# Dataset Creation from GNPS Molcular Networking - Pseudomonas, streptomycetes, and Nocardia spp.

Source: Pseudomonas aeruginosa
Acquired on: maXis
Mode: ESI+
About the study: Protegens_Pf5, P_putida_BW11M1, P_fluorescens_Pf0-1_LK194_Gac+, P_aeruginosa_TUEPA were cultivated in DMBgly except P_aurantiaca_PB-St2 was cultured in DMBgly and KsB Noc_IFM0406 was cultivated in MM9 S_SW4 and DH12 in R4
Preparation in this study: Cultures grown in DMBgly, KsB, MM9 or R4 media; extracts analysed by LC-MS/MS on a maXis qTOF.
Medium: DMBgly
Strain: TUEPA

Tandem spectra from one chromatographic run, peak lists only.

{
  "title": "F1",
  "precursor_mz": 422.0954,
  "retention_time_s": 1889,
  "peaks": [[88.0763,30],[175.0875,107],[190.0325,165],[191.0390,47],[219.0591,109],[236.0208,25],[269.0714,25],[286.0978,381],[287.1017,84],[291.2355,101],[292.2388,29],[303.0589,131],[304.0624,44],[355.2662,25],[383.0525,25],[388.1085,24],[389.0414,27],[422.0960,999]]
}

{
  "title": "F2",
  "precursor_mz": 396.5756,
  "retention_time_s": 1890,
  "peaks": [[175.0869,615],[176.0903,57],[178.0329,52],[187.0870,102],[190.0323,999],[191.0358,133],[192.0277,53],[219.0586,343],[221.0749,272],[222.0045,348],[286.1813,74],[333.0694,153],[349.0638,90],[351.0800,141],[355.2647,700],[356.2684,144],[381.0376,103],[395.0529,86]]
}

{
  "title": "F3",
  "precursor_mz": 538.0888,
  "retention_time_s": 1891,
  "peaks": [[175.0872,26],[178.0316,17],[190.0324,65],[221.0745,27],[234.0046,18],[286.1808,21],[307.0544,72],[308.0561,15],[325.0643,24],[387.0261,100],[388.0311,44],[389.0246,16],[400.1730,19],[506.0632,999],[507.0681,375],[508.0692,122],[509.0659,38],[538.0910,175]]
}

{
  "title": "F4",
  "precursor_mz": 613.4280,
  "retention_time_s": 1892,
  "peaks": [[89.0597,17],[103.0218,17],[190.0318,25],[221.0753,10],[307.0538,35],[325.0638,18],[349.0650,18],[360.0859,9],[361.0878,19],[362.0905,9],[373.1528,9],[381.0378,16],[405.1277,13],[431.0879,14],[440.2781,11],[550.1263,14],[582.1492,10],[613.4294,999]]
}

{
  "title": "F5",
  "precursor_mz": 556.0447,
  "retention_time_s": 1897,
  "peaks": [[89.0596,53],[190.0322,153],[221.0738,70],[242.2843,63],[258.0047,68],[307.0533,81],[339.0682,57],[376.0330,79],[377.0423,227],[403.0211,90],[405.0380,394],[406.0396,105],[409.0135,999],[410.0179,305],[411.0102,162],[553.4086,170],[554.4138,112],[556.0468,325]]
}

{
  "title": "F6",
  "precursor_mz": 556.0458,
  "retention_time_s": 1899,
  "peaks": [[89.0601,81],[190.0328,109],[242.2849,85],[258.0046,94],[307.0553,63],[375.0239,70],[376.0344,121],[377.0411,187],[384.0410,59],[403.0215,92],[405.0371,320],[406.0375,75],[409.0139,999],[410.0162,241],[411.0129,143],[553.4072,178],[554.4150,62],[556.0457,274]]
}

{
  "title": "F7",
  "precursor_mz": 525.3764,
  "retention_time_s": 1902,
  "peaks": [[178.0322,21],[190.0318,21],[201.1280,33],[204.0488,136],[205.0531,32],[206.0449,16],[234.0044,53],[307.0546,39],[325.0651,28],[350.2108,29],[365.0433,18],[381.0365,55],[388.1737,18],[390.1888,54],[391.1945,20],[522.5966,16],[523.6041,18],[525.3769,999]]
}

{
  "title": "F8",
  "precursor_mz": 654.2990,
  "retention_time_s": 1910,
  "peaks": [[101.0712,21],[174.0548,25],[190.0323,896],[191.0354,89],[192.0284,45],[283.0900,100],[284.0946,22],[293.0929,43],[309.0696,425],[309.2793,37],[310.0729,94],[327.0800,999],[328.0833,215],[328.2274,131],[329.0791,61],[329.2309,25],[517.2532,71],[518.2565,21]]
}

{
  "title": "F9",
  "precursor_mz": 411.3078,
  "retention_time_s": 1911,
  "peaks": [[120.0446,47],[132.0451,36],[190.0324,37],[225.1028,56],[234.0048,36],[242.0637,169],[243.1132,114],[259.0114,70],[260.0738,52],[285.9991,48],[291.9917,175],[293.0458,40],[319.9873,531],[320.9899,72],[321.9834,77],[361.1011,241],[379.1132,128],[411.3089,999]]
}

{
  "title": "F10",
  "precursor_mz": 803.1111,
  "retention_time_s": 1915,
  "peaks": [[228.0477,35],[229.0540,11],[229.0979,24],[246.0586,15],[319.9869,63],[347.0851,135],[348.0883,31],[365.0958,999],[366.0992,253],[367.0961,58],[439.0238,49],[440.0272,14],[666.0662,11]]
}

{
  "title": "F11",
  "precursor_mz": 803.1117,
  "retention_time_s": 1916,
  "peaks": [[228.0480,34],[229.0527,12],[229.0975,23],[246.0587,17],[319.9874,61],[320.9906,12],[325.0647,11],[347.0854,129],[348.0890,35],[365.0960,999],[366.0993,239],[367.0944,59],[439.0241,43],[440.0279,16]]
}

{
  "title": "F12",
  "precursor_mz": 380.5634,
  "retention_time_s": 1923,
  "peaks": [[175.0866,497],[176.0902,99],[178.0320,121],[187.0868,108],[190.0324,999],[191.0359,95],[221.0746,412],[227.0405,197],[234.0050,289],[246.0035,149],[259.0125,136],[261.9999,129],[291.9929,295],[292.9949,102],[319.9889,87],[329.0412,211],[330.0498,353],[363.0292,149]]
}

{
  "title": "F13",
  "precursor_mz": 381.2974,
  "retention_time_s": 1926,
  "peaks": [[175.0869,322],[178.0343,130],[187.0864,90],[190.0327,999],[191.0370,137],[221.0757,132],[227.0403,166],[234.0046,686],[235.0076,169],[236.0200,122],[246.0062,107],[254.0275,105],[259.0118,206],[260.0181,121],[261.9991,105],[291.9931,219],[329.0410,163],[330.0475,148]]
}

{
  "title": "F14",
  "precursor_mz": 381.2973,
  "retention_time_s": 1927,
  "peaks": [[175.0868,318],[178.0327,128],[190.0325,906],[191.0381,129],[227.0399,158],[228.0469,139],[234.0046,999],[235.0071,149],[236.0004,160],[246.0041,131],[259.0103,111],[261.9987,305],[291.9915,313],[329.0420,198],[330.0487,190],[340.3581,153],[361.1015,205],[381.2986,126]]
}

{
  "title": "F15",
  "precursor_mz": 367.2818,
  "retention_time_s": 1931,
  "peaks": [[120.0445,34],[123.1160,21],[136.0188,24],[137.0063,32],[189.0491,29],[191.0403,26],[202.0635,31],[203.0359,33],[203.0715,136],[278.1572,29],[307.0556,25],[312.1962,23],[318.1854,26],[326.3041,35],[327.2337,47],[349.0668,26],[365.2886,67],[367.2831,999]]
}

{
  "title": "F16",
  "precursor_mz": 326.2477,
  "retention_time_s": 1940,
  "peaks": [[88.0757,9],[90.9767,6],[120.0446,9],[128.0525,11],[146.0278,6],[172.0432,18],[178.0315,5],[184.0764,20],[185.0833,28],[186.0908,14],[190.0326,107],[191.0347,15],[192.0315,6],[307.0543,46],[308.0573,9],[309.0713,9],[324.2690,8],[326.2482,999]]
}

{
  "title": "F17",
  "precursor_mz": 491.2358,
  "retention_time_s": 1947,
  "peaks": [[89.0592,39],[144.0453,47],[178.0325,402],[179.0365,55],[190.0311,44],[296.2016,941],[297.2040,202],[314.2124,813],[315.2156,191],[330.1895,222],[354.1905,71],[356.2035,63],[361.1010,46],[455.2138,42],[473.2267,999],[474.2300,309],[475.2314,96],[491.2365,543]]
}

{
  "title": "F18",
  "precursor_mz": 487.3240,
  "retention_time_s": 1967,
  "peaks": [[83.0859,48],[89.0595,129],[133.0852,34],[178.0321,225],[190.0320,45],[280.1918,27],[296.2009,554],[297.2059,46],[314.2118,999],[315.2152,121],[319.9861,32],[344.0236,52],[447.2877,255],[448.2912,82],[481.2607,29],[484.4862,28],[485.3813,435],[487.3308,74]]
}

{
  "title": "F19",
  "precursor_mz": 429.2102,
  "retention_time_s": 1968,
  "peaks": [[90.9762,83],[108.0442,543],[133.0849,64],[204.9606,463],[205.0441,62],[258.0725,68],[281.8967,141],[317.0862,999],[318.0879,262],[319.0867,77],[371.1655,73],[373.2338,67],[387.2679,102],[389.2075,103],[426.3318,113],[427.3016,77],[427.3400,198],[429.2117,462]]
}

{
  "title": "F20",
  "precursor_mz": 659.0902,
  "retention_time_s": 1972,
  "peaks": [[89.0599,53],[175.0866,562],[176.0891,80],[187.0870,53],[190.0324,526],[219.0590,413],[220.0632,52],[221.0744,777],[222.0781,129],[246.0045,999],[247.0075,169],[248.0007,100],[291.9952,49],[319.9868,55],[423.0289,91],[439.0237,326],[440.0272,68],[441.0231,45]]
}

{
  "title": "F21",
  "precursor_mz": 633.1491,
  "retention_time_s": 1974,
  "peaks": [[73.0467,40],[223.0634,58],[224.0648,29],[225.0604,29],[267.0001,22],[285.0099,42],[286.0107,26],[287.0085,23],[299.0608,30],[300.0627,39],[301.0612,25],[355.0698,75],[356.0714,121],[357.0681,158],[358.0680,78],[361.0269,33],[631.4764,150],[633.1501,999]]
}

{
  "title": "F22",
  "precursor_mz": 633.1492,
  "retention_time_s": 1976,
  "peaks": [[73.0467,29],[223.0640,47],[224.0645,31],[225.0608,34],[285.0096,26],[286.0103,21],[287.0079,33],[299.0620,28],[300.0620,22],[301.0600,29],[355.0702,71],[356.0710,72],[357.0684,150],[358.0689,65],[359.0679,29],[361.0269,31],[631.4766,47],[633.1506,999]]
}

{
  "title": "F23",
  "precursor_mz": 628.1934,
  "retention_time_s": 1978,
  "peaks": [[73.0468,133],[207.0328,65],[223.0638,371],[224.0648,76],[266.9993,159],[281.0513,158],[285.0100,237],[286.0106,59],[299.0619,209],[300.0626,59],[341.0179,100],[355.0700,999],[356.0707,332],[357.0682,198],[359.0284,200],[360.0296,62],[371.1014,94],[429.0890,64]]
}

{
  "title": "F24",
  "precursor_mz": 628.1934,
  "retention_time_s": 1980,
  "peaks": [[73.0468,142],[223.0639,382],[224.0648,75],[225.0432,64],[266.9994,155],[281.0513,141],[285.0100,234],[286.0105,60],[299.0619,219],[300.0630,63],[341.0181,100],[355.0701,999],[356.0707,356],[357.0681,226],[359.0287,203],[360.0294,72],[371.1017,94],[429.0890,67]]
}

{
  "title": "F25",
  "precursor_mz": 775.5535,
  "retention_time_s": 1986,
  "peaks": [[89.0599,6],[775.5549,999]]
}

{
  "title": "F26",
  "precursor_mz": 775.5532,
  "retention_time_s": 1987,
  "peaks": [[89.0600,7],[775.5552,999]]
}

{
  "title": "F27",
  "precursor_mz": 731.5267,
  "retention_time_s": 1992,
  "peaks": [[89.0602,7],[731.5286,999]]
}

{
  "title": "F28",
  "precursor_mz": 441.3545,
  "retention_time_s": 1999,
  "peaks": [[229.1990,10],[441.3553,999]]
}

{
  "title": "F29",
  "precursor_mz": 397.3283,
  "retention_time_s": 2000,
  "peaks": [[231.1027,7],[329.2422,7],[397.3292,999]]
}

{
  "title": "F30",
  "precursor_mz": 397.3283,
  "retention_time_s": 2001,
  "peaks": [[286.1795,5],[397.3291,999]]
}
